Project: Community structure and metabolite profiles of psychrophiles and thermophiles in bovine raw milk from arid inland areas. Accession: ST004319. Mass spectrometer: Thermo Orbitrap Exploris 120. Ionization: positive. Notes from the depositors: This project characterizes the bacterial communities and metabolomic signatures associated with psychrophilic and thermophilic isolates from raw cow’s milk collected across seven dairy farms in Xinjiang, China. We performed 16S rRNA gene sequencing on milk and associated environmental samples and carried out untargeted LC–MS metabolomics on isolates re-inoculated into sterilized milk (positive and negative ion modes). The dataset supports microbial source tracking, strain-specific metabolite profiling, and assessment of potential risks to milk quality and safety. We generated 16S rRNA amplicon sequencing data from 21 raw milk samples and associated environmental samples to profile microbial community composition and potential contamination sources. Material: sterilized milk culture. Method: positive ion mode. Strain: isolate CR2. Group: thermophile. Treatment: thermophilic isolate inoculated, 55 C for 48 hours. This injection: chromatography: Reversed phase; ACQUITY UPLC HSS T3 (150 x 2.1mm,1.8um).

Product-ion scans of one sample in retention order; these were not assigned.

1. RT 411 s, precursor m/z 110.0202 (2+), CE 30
m/z 87.0041: 100, m/z 77.9988: 63, m/z 98.5121: 56, m/z 89.5068: 54, m/z 113.9638: 33, m/z 110.0202: 32, m/z 131.9744: 12, m/z 154.9906: 6, m/z 87.5055: 6, m/z 99.5122: 5, m/z 86.5057: 4, m/z 99.0135: 4, m/z 88.0043: 4, m/z 68.9933: 4, m/z 86.0065: 4, m/z 90.0083: 4, m/z 78.5001: 3, m/z 77.5005: 3

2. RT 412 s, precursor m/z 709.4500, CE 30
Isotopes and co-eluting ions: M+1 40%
m/z 709.4502: 100, m/z 495.2665: 18, m/z 551.3289: 11, m/z 496.2698: 10, m/z 552.3331: 7, m/z 439.2039: 4, m/z 455.2259: 3, m/z 607.3920: 3, m/z 608.3950: 2, m/z 255.2327: 2, m/z 497.2740: 1, m/z 78.9414: 1, m/z 509.2729: 1, m/z 423.2735: 1, m/z 440.2068: 1, m/z 553.3351: 1, m/z 441.2116: 1, m/z 477.3213: 1

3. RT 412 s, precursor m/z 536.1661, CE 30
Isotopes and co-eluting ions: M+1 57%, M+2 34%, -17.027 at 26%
m/z 299.0622: 100, m/z 149.0451: 28, m/z 281.0515: 25, m/z 167.0558: 25, m/z 344.9771: 24, m/z 300.0629: 18, m/z 415.0381: 17, m/z 73.0469: 14, m/z 359.0297: 12, m/z 91.0575: 10, m/z 239.0953: 8, m/z 223.0642: 7, m/z 322.0778: 7, m/z 221.0848: 6, m/z 282.2792: 6, m/z 119.0857: 6, m/z 114.0735: 6, m/z 225.0433: 5

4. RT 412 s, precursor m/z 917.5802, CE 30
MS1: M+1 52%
m/z 579.2612: 100, m/z 565.2452: 71, m/z 551.2662: 60, m/z 639.2823: 60, m/z 552.2729: 59, m/z 607.2554: 55, m/z 503.2449: 36, m/z 580.2662: 36, m/z 606.2484: 25, m/z 521.2551: 22, m/z 547.2346: 17, m/z 566.2486: 15, m/z 608.2593: 14, m/z 640.2851: 13, m/z 885.5532: 11, m/z 553.2769: 10, m/z 799.5522: 10, m/z 480.2513: 8

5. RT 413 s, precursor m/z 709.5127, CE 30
m/z 495.2663: 100, m/z 496.2698: 60, m/z 551.3289: 53, m/z 552.3326: 46, m/z 439.2036: 19, m/z 455.2256: 17, m/z 608.3945: 13, m/z 607.3908: 13, m/z 440.2071: 9, m/z 497.2742: 7, m/z 255.2327: 6, m/z 78.9413: 5, m/z 553.3335: 5, m/z 423.2710: 5, m/z 509.2710: 5, m/z 477.3219: 4, m/z 441.2118: 3, m/z 383.1406: 3

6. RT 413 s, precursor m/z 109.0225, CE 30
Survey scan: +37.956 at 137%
m/z 87.0041: 100, m/z 77.9988: 54, m/z 42.0339: 27, m/z 86.0065: 11, m/z 77.0012: 6, m/z 98.0136: 4, m/z 68.9934: 3, m/z 109.0227: 3, m/z 96.0094: 3, m/z 89.0084: 3

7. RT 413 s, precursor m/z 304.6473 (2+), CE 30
m/z 243.1208: 100, m/z 243.6226: 32, m/z 245.1181: 28, m/z 258.1260: 24, m/z 266.1234: 21, m/z 236.1129: 12, m/z 252.1263: 11, m/z 258.6271: 9, m/z 257.1184: 9, m/z 245.6196: 8, m/z 266.6245: 7, m/z 238.1275: 7, m/z 244.1259: 6, m/z 237.1202: 6, m/z 515.2458: 5, m/z 236.6148: 4, m/z 235.6087: 4, m/z 257.6213: 4

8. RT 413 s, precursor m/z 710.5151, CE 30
m/z 496.2701: 100, m/z 552.3328: 63, m/z 495.2666: 41, m/z 497.2733: 31, m/z 553.3358: 22, m/z 455.2256: 17, m/z 78.9415: 16, m/z 551.3298: 16, m/z 608.3938: 15, m/z 440.2065: 15, m/z 276.2690: 14, m/z 439.2041: 10, m/z 255.2332: 9, m/z 456.2284: 9, m/z 609.3964: 8, m/z 441.2119: 7, m/z 509.2743: 4, m/z 423.2731: 4

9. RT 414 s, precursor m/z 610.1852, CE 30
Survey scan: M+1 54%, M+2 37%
m/z 355.0706: 100, m/z 285.0100: 74, m/z 73.0469: 73, m/z 299.0622: 39, m/z 221.0847: 36, m/z 239.0954: 34, m/z 149.0451: 27, m/z 356.0712: 22, m/z 91.0575: 21, m/z 400.9855: 19, m/z 418.9964: 16, m/z 281.0520: 16, m/z 344.9768: 12, m/z 114.0736: 12, m/z 286.0103: 11, m/z 167.0558: 11, m/z 415.0367: 9, m/z 267.0000: 9

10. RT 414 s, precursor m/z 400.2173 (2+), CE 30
m/z 147.1171: 100, m/z 547.2272: 80, m/z 491.1663: 50, m/z 184.0735: 50, m/z 588.2559: 38, m/z 264.2686: 27, m/z 473.1612: 19, m/z 514.1842: 17, m/z 548.2297: 16, m/z 492.1692: 15, m/z 352.6776: 13, m/z 161.1334: 11, m/z 589.2617: 9, m/z 95.0857: 8, m/z 611.2643: 8, m/z 175.0162: 8, m/z 91.0549: 7, m/z 336.3270: 7

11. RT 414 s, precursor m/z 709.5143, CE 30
m/z 495.2664: 100, m/z 496.2701: 62, m/z 551.3292: 55, m/z 552.3329: 41, m/z 439.2041: 17, m/z 608.3950: 13, m/z 607.3909: 13, m/z 455.2262: 8, m/z 440.2061: 8, m/z 553.3345: 6, m/z 497.2731: 6, m/z 255.2325: 3, m/z 441.2104: 3, m/z 78.9413: 2, m/z 423.2712: 2, m/z 383.1388: 2, m/z 509.2705: 2

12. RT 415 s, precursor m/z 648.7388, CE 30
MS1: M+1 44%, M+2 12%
m/z 648.7388: 100, m/z 72.0839: 5

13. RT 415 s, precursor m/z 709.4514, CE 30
m/z 709.4509: 100, m/z 495.2667: 77, m/z 551.3295: 43, m/z 496.2701: 39, m/z 552.3329: 28, m/z 439.2038: 14, m/z 607.3918: 11, m/z 608.3948: 8, m/z 440.2073: 5, m/z 497.2738: 4, m/z 455.2247: 4, m/z 553.3359: 4

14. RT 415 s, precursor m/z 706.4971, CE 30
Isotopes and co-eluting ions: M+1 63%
m/z 495.2669: 100, m/z 551.3293: 59, m/z 496.2701: 19, m/z 439.2047: 16, m/z 607.3915: 13, m/z 552.3342: 12, m/z 184.0737: 4, m/z 255.2330: 3, m/z 608.3932: 3, m/z 256.2360: 3, m/z 440.2081: 2, m/z 164.0935: 2

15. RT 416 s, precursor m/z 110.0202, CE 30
m/z 87.0041: 100, m/z 77.9989: 65, m/z 42.0340: 28, m/z 110.0202: 27, m/z 88.0044: 5, m/z 68.9934: 4, m/z 99.0136: 4, m/z 86.0066: 4, m/z 90.0084: 4, m/z 98.0139: 3, m/z 77.0012: 2, m/z 96.0095: 2

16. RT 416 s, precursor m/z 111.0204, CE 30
m/z 87.0041: 100, m/z 77.9988: 57, m/z 42.0339: 29, m/z 88.0043: 14, m/z 111.0203: 8, m/z 90.0083: 7, m/z 99.0134: 7, m/z 89.0020: 3, m/z 68.9933: 3, m/z 97.0096: 2, m/z 96.0095: 2

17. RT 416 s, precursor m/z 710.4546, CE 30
m/z 496.2701: 100, m/z 710.4537: 94, m/z 552.3328: 63, m/z 495.2666: 41, m/z 497.2733: 26, m/z 553.3364: 21, m/z 551.3293: 17, m/z 608.3950: 17, m/z 440.2071: 15, m/z 439.2036: 10, m/z 276.2693: 6, m/z 609.3958: 6, m/z 455.2255: 5, m/z 441.2117: 4, m/z 78.9413: 4, m/z 607.3929: 3, m/z 165.0914: 3, m/z 255.2335: 2

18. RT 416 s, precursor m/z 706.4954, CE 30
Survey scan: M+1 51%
m/z 495.2663: 100, m/z 551.3290: 58, m/z 496.2691: 19, m/z 439.2039: 17, m/z 607.3911: 15, m/z 552.3325: 13, m/z 608.3894: 4, m/z 184.0736: 4, m/z 164.0941: 3, m/z 255.2312: 2

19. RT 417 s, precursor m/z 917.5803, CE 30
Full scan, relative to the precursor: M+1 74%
m/z 579.2610: 100, m/z 565.2453: 71, m/z 552.2729: 61, m/z 639.2820: 61, m/z 551.2660: 58, m/z 607.2556: 54, m/z 580.2659: 37, m/z 503.2448: 34, m/z 606.2482: 24, m/z 521.2551: 22, m/z 547.2346: 16, m/z 640.2852: 15, m/z 566.2485: 14, m/z 608.2593: 13, m/z 885.5538: 13, m/z 553.2771: 11, m/z 799.5516: 10, m/z 480.2525: 9

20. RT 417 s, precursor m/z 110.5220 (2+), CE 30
m/z 87.0041: 100, m/z 77.9988: 66, m/z 98.5121: 58, m/z 89.5068: 56, m/z 113.9638: 36, m/z 131.9743: 13, m/z 99.5123: 8, m/z 88.0042: 7, m/z 87.5053: 6, m/z 154.9904: 6, m/z 99.0135: 5, m/z 90.0081: 4, m/z 110.5215: 4, m/z 68.9934: 4, m/z 86.5056: 3, m/z 78.5004: 3, m/z 96.0094: 3, m/z 98.0139: 2

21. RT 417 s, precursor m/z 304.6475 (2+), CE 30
m/z 243.1209: 100, m/z 243.6230: 36, m/z 245.1187: 26, m/z 258.1263: 26, m/z 266.1238: 24, m/z 236.1129: 15, m/z 257.1189: 13, m/z 258.6279: 10, m/z 244.1251: 9, m/z 266.6265: 9, m/z 245.6203: 8, m/z 238.1280: 8, m/z 90.9767: 7, m/z 249.1214: 6, m/z 252.1273: 6, m/z 515.2471: 5, m/z 236.6150: 5, m/z 252.6292: 5

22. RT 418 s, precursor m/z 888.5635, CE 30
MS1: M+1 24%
m/z 609.2664: 100, m/z 549.2437: 88, m/z 548.2384: 71, m/z 608.2592: 66, m/z 610.2709: 43, m/z 591.2604: 32, m/z 550.2534: 31, m/z 592.2642: 27, m/z 607.2535: 24, m/z 547.2342: 23, m/z 531.2394: 18, m/z 532.2433: 14, m/z 581.2668: 13, m/z 559.2341: 12, m/z 580.2635: 11, m/z 560.2371: 10, m/z 859.5639: 8, m/z 521.2498: 6

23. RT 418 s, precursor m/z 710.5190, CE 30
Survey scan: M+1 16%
m/z 496.2698: 100, m/z 552.3329: 60, m/z 497.2729: 47, m/z 495.2661: 41, m/z 553.3358: 35, m/z 440.2076: 16, m/z 608.3950: 15, m/z 551.3298: 15, m/z 609.3989: 12, m/z 439.2029: 10, m/z 276.2695: 7, m/z 441.2090: 6, m/z 165.0915: 4, m/z 498.2724: 4, m/z 554.3372: 4, m/z 78.9414: 4, m/z 607.3902: 3, m/z 455.2242: 2

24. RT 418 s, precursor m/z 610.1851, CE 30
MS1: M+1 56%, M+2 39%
m/z 355.0705: 100, m/z 285.0101: 73, m/z 73.0469: 66, m/z 299.0622: 40, m/z 221.0847: 34, m/z 239.0953: 29, m/z 149.0450: 26, m/z 91.0575: 22, m/z 356.0711: 20, m/z 400.9846: 19, m/z 281.0514: 16, m/z 418.9958: 14, m/z 167.0558: 11, m/z 114.0736: 10, m/z 344.9762: 10, m/z 286.0105: 9, m/z 415.0393: 8, m/z 266.9995: 7

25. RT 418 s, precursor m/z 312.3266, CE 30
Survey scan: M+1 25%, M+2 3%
m/z 312.3263: 100, m/z 57.0699: 1

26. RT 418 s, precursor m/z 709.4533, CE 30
m/z 495.2662: 100, m/z 551.3289: 54, m/z 496.2697: 49, m/z 552.3325: 35, m/z 709.4510: 31, m/z 439.2039: 18, m/z 607.3917: 14, m/z 608.3949: 11, m/z 440.2068: 8, m/z 497.2730: 5, m/z 553.3354: 5

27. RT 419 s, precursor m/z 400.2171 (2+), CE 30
m/z 147.1171: 100, m/z 547.2284: 74, m/z 184.0737: 49, m/z 588.2570: 44, m/z 491.1658: 41, m/z 264.2682: 28, m/z 473.1591: 19, m/z 514.1786: 18, m/z 548.2353: 18, m/z 570.2482: 15, m/z 492.1674: 15, m/z 611.2751: 14, m/z 589.2574: 12, m/z 352.6791: 11, m/z 91.0546: 10, m/z 265.2730: 10, m/z 161.1333: 9, m/z 148.1210: 9

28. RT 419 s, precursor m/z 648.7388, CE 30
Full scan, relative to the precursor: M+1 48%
m/z 648.7386: 100, m/z 72.0839: 4

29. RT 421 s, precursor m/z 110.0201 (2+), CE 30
m/z 87.0041: 100, m/z 98.5121: 60, m/z 77.9988: 55, m/z 89.5068: 51, m/z 110.0202: 36, m/z 113.9638: 31, m/z 131.9744: 12, m/z 154.9904: 6, m/z 87.5053: 5, m/z 99.5122: 5, m/z 99.0134: 5, m/z 86.5056: 4, m/z 88.0042: 4, m/z 90.0082: 3, m/z 86.0065: 3, m/z 68.9931: 3, m/z 98.0139: 3, m/z 78.5005: 3

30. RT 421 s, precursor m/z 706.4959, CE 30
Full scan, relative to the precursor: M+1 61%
m/z 495.2664: 100, m/z 551.3292: 50, m/z 496.2703: 16, m/z 439.2034: 16, m/z 607.3914: 14, m/z 552.3325: 11, m/z 184.0736: 4, m/z 608.3892: 3, m/z 164.0935: 2

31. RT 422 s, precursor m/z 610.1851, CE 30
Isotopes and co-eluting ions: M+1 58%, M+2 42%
m/z 355.0705: 100, m/z 285.0101: 74, m/z 73.0469: 59, m/z 299.0621: 43, m/z 239.0953: 37, m/z 221.0847: 33, m/z 149.0450: 25, m/z 91.0575: 23, m/z 356.0709: 18, m/z 400.9851: 16, m/z 418.9963: 15, m/z 281.0515: 13, m/z 167.0557: 13, m/z 114.0734: 13, m/z 344.9771: 12, m/z 286.0101: 10, m/z 415.0372: 9, m/z 549.2393: 7

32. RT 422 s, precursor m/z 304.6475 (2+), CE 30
m/z 243.1208: 100, m/z 243.6225: 30, m/z 245.1185: 27, m/z 258.1256: 23, m/z 266.1239: 20, m/z 236.1122: 14, m/z 258.6291: 10, m/z 252.1259: 10, m/z 235.6094: 8, m/z 244.1254: 8, m/z 245.6211: 8, m/z 257.1205: 6, m/z 231.1220: 6, m/z 266.6240: 6, m/z 238.1273: 5, m/z 249.1220: 5, m/z 252.6295: 5, m/z 257.6192: 4

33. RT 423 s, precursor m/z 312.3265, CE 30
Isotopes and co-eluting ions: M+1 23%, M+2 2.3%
m/z 312.3265: 100, m/z 312.2307: 1

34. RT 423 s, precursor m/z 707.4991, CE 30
m/z 495.2661: 100, m/z 551.3289: 63, m/z 607.3916: 18, m/z 439.2039: 16, m/z 496.2692: 10, m/z 552.3323: 6

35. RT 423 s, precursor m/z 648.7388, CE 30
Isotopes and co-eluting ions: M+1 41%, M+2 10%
m/z 648.7383: 100, m/z 72.0839: 4

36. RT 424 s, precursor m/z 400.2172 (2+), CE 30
m/z 147.1172: 100, m/z 547.2291: 64, m/z 491.1663: 54, m/z 588.2566: 38, m/z 184.0735: 37, m/z 352.6783: 27, m/z 473.1470: 22, m/z 548.2248: 22, m/z 264.2659: 20, m/z 161.1315: 19, m/z 514.1727: 18, m/z 492.1610: 18, m/z 589.2515: 13, m/z 611.2639: 13, m/z 148.1194: 10, m/z 231.0820: 10, m/z 91.0542: 10, m/z 95.0853: 10

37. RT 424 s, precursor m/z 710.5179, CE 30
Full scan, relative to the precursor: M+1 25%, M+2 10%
m/z 496.2699: 100, m/z 552.3323: 59, m/z 497.2731: 41, m/z 495.2664: 39, m/z 553.3357: 32, m/z 440.2070: 17, m/z 551.3298: 15, m/z 608.3964: 15, m/z 609.3998: 10, m/z 439.2046: 10, m/z 441.2090: 5, m/z 165.0907: 4, m/z 554.3361: 3, m/z 498.2729: 3, m/z 276.2695: 3, m/z 607.3917: 3, m/z 665.4636: 2

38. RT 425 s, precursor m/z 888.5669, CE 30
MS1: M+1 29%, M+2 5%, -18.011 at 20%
m/z 609.2664: 100, m/z 549.2432: 90, m/z 548.2380: 75, m/z 608.2592: 66, m/z 610.2710: 43, m/z 550.2534: 34, m/z 591.2603: 32, m/z 592.2638: 29, m/z 607.2539: 23, m/z 547.2344: 21, m/z 531.2392: 21, m/z 532.2424: 17, m/z 559.2339: 14, m/z 581.2674: 13, m/z 580.2633: 11, m/z 560.2371: 11, m/z 859.5646: 8, m/z 593.2657: 7

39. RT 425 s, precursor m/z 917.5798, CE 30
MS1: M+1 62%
m/z 579.2609: 100, m/z 565.2451: 69, m/z 552.2728: 63, m/z 551.2659: 62, m/z 639.2819: 59, m/z 607.2555: 55, m/z 503.2450: 37, m/z 580.2660: 35, m/z 606.2482: 24, m/z 521.2550: 23, m/z 547.2347: 18, m/z 640.2853: 15, m/z 566.2484: 14, m/z 608.2596: 13, m/z 885.5532: 13, m/z 799.5518: 11, m/z 553.2767: 11, m/z 480.2523: 9

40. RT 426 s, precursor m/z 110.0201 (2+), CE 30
m/z 87.0041: 100, m/z 77.9988: 63, m/z 98.5121: 58, m/z 89.5068: 57, m/z 110.0201: 37, m/z 113.9638: 32, m/z 131.9743: 13, m/z 154.9904: 6, m/z 99.5123: 5, m/z 88.0042: 5, m/z 99.0135: 5, m/z 87.5054: 5, m/z 68.9934: 4, m/z 90.0083: 4, m/z 86.5057: 4, m/z 86.0064: 3, m/z 98.0139: 3, m/z 78.5003: 3

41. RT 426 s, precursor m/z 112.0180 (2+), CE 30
m/z 99.5123: 100, m/z 88.0043: 99, m/z 100.5101: 54, m/z 89.0020: 49, m/z 112.0181: 32, m/z 97.0096: 25, m/z 90.5069: 24, m/z 91.5049: 14, m/z 88.5036: 13, m/z 98.0073: 13, m/z 78.9988: 11, m/z 100.0123: 11, m/z 115.9642: 11, m/z 133.9745: 10, m/z 69.0700: 9, m/z 138.9803: 8, m/z 79.9967: 8, m/z 91.0059: 8

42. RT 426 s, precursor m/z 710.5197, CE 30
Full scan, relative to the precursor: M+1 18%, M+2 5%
m/z 496.2700: 100, m/z 552.3330: 58, m/z 497.2729: 45, m/z 495.2667: 38, m/z 553.3358: 35, m/z 440.2075: 18, m/z 608.3951: 16, m/z 551.3305: 14, m/z 609.3981: 11, m/z 439.2045: 9, m/z 441.2108: 6, m/z 165.0914: 4, m/z 554.3417: 4, m/z 498.2755: 3, m/z 384.1416: 3, m/z 383.1408: 2, m/z 607.3908: 2, m/z 276.2692: 2

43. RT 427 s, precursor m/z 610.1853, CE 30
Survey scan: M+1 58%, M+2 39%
m/z 355.0705: 100, m/z 285.0101: 70, m/z 73.0469: 66, m/z 299.0622: 44, m/z 239.0952: 34, m/z 221.0848: 32, m/z 149.0451: 26, m/z 356.0715: 21, m/z 91.0574: 19, m/z 281.0508: 17, m/z 400.9849: 17, m/z 418.9952: 16, m/z 114.0735: 12, m/z 344.9767: 11, m/z 167.0554: 11, m/z 286.0108: 11, m/z 415.0375: 8, m/z 266.9997: 8

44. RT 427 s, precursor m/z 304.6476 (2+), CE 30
m/z 243.1211: 100, m/z 243.6225: 33, m/z 245.1186: 29, m/z 258.1267: 28, m/z 266.1230: 25, m/z 236.1126: 14, m/z 258.6273: 14, m/z 266.6255: 12, m/z 252.1259: 9, m/z 245.6202: 8, m/z 244.1249: 7, m/z 90.9770: 6, m/z 257.1182: 6, m/z 515.2468: 6, m/z 238.1301: 5, m/z 235.6091: 5, m/z 149.1324: 5, m/z 273.1320: 5

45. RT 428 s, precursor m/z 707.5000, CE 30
m/z 495.2662: 100, m/z 551.3289: 62, m/z 607.3917: 18, m/z 439.2036: 15, m/z 496.2696: 10, m/z 552.3323: 7, m/z 663.4530: 2, m/z 608.3936: 2

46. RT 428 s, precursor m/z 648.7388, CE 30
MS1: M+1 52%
m/z 648.7386: 100, m/z 72.0839: 4

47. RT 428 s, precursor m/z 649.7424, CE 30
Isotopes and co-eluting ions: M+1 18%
m/z 649.7421: 100, m/z 72.0840: 5, m/z 340.3953: 1, m/z 282.2800: 1, m/z 264.2703: 1

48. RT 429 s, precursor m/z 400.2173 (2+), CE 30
m/z 147.1171: 100, m/z 547.2272: 70, m/z 491.1676: 46, m/z 588.2524: 35, m/z 184.0733: 30, m/z 548.2267: 24, m/z 352.6804: 20, m/z 473.1552: 17, m/z 514.1827: 15, m/z 589.2607: 14, m/z 492.1652: 14, m/z 264.2692: 13, m/z 611.2675: 13, m/z 382.4055: 13, m/z 373.1918: 12, m/z 91.0545: 11, m/z 109.1012: 10, m/z 148.1204: 7

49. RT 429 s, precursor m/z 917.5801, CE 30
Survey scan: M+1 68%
m/z 579.2610: 100, m/z 565.2452: 72, m/z 551.2661: 66, m/z 552.2729: 66, m/z 639.2822: 60, m/z 607.2556: 56, m/z 580.2663: 36, m/z 503.2449: 35, m/z 606.2481: 25, m/z 521.2551: 23, m/z 547.2348: 18, m/z 640.2856: 15, m/z 566.2480: 14, m/z 608.2594: 13, m/z 885.5538: 13, m/z 553.2764: 11, m/z 799.5522: 10, m/z 480.2522: 10

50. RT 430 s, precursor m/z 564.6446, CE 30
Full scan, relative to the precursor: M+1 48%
m/z 564.6448: 100, m/z 282.2798: 3, m/z 310.3120: 3, m/z 298.3102: 1, m/z 95.0857: 1

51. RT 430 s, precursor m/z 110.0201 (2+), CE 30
m/z 87.0041: 100, m/z 77.9988: 74, m/z 89.5068: 59, m/z 98.5122: 57, m/z 113.9638: 40, m/z 110.0202: 33, m/z 131.9744: 12, m/z 88.0043: 6, m/z 154.9905: 6, m/z 87.5056: 5, m/z 99.5123: 5, m/z 68.9935: 5, m/z 86.5057: 4, m/z 99.0135: 4, m/z 90.0083: 4, m/z 86.0065: 4, m/z 77.5004: 3, m/z 78.5005: 3

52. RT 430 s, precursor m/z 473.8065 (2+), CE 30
m/z 607.2571: 100, m/z 537.2490: 90, m/z 147.0440: 79, m/z 564.2946: 74, m/z 539.2670: 43, m/z 165.0551: 38, m/z 503.2462: 34, m/z 111.1169: 34, m/z 608.2599: 31, m/z 565.3021: 30, m/z 538.2512: 24, m/z 807.2438: 18, m/z 624.3213: 18, m/z 519.2618: 16, m/z 547.2424: 16, m/z 143.4871: 15, m/z 158.8560: 14, m/z 101.6415: 14

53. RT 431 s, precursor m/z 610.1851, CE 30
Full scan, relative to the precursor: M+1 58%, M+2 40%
m/z 355.0706: 100, m/z 285.0101: 75, m/z 73.0469: 69, m/z 299.0623: 42, m/z 239.0953: 38, m/z 221.0848: 32, m/z 149.0451: 29, m/z 400.9854: 21, m/z 356.0710: 19, m/z 91.0574: 19, m/z 281.0516: 16, m/z 418.9969: 14, m/z 344.9773: 12, m/z 114.0737: 11, m/z 167.0557: 10, m/z 286.0105: 9, m/z 549.2424: 8, m/z 415.0372: 8

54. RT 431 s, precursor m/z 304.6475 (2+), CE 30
m/z 243.1208: 100, m/z 243.6226: 40, m/z 258.1260: 30, m/z 266.1235: 25, m/z 245.1175: 24, m/z 236.1125: 13, m/z 258.6280: 11, m/z 245.6202: 10, m/z 266.6249: 10, m/z 257.1188: 10, m/z 252.1254: 9, m/z 238.1290: 7, m/z 257.6213: 7, m/z 231.1213: 6, m/z 244.1278: 6, m/z 515.2422: 5, m/z 236.6155: 5, m/z 235.6101: 5

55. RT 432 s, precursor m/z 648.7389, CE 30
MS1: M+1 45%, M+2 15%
m/z 648.7386: 100, m/z 72.0839: 4

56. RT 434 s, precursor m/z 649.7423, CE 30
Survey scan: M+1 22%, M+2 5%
m/z 649.7419: 100, m/z 72.0839: 4, m/z 340.3947: 1

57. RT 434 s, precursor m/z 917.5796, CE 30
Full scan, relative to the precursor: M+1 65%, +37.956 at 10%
m/z 579.2609: 100, m/z 565.2451: 72, m/z 551.2659: 69, m/z 552.2729: 68, m/z 639.2820: 65, m/z 607.2554: 58, m/z 503.2450: 36, m/z 580.2657: 36, m/z 606.2480: 25, m/z 521.2549: 22, m/z 547.2346: 18, m/z 566.2482: 16, m/z 640.2857: 14, m/z 608.2592: 13, m/z 885.5521: 13, m/z 553.2763: 11, m/z 799.5537: 11, m/z 480.2522: 10

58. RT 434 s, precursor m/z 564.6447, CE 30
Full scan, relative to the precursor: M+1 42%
m/z 564.6445: 100, m/z 282.2788: 2, m/z 310.3115: 2, m/z 298.3103: 1, m/z 429.2027: 1

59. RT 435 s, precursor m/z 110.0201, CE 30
m/z 87.0041: 100, m/z 77.9988: 56, m/z 110.0201: 36, m/z 42.0339: 28, m/z 88.0042: 5, m/z 86.0064: 4, m/z 99.0135: 4, m/z 90.0083: 4, m/z 68.9933: 3, m/z 96.0094: 3, m/z 98.0139: 2, m/z 77.0012: 2

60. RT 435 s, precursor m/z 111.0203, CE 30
m/z 87.0041: 100, m/z 77.9988: 55, m/z 42.0339: 32, m/z 88.0042: 15, m/z 111.0202: 9, m/z 99.0135: 8, m/z 90.0082: 6, m/z 89.0019: 4, m/z 97.0095: 3, m/z 68.9934: 3, m/z 69.0700: 3, m/z 96.0095: 3, m/z 78.9988: 3
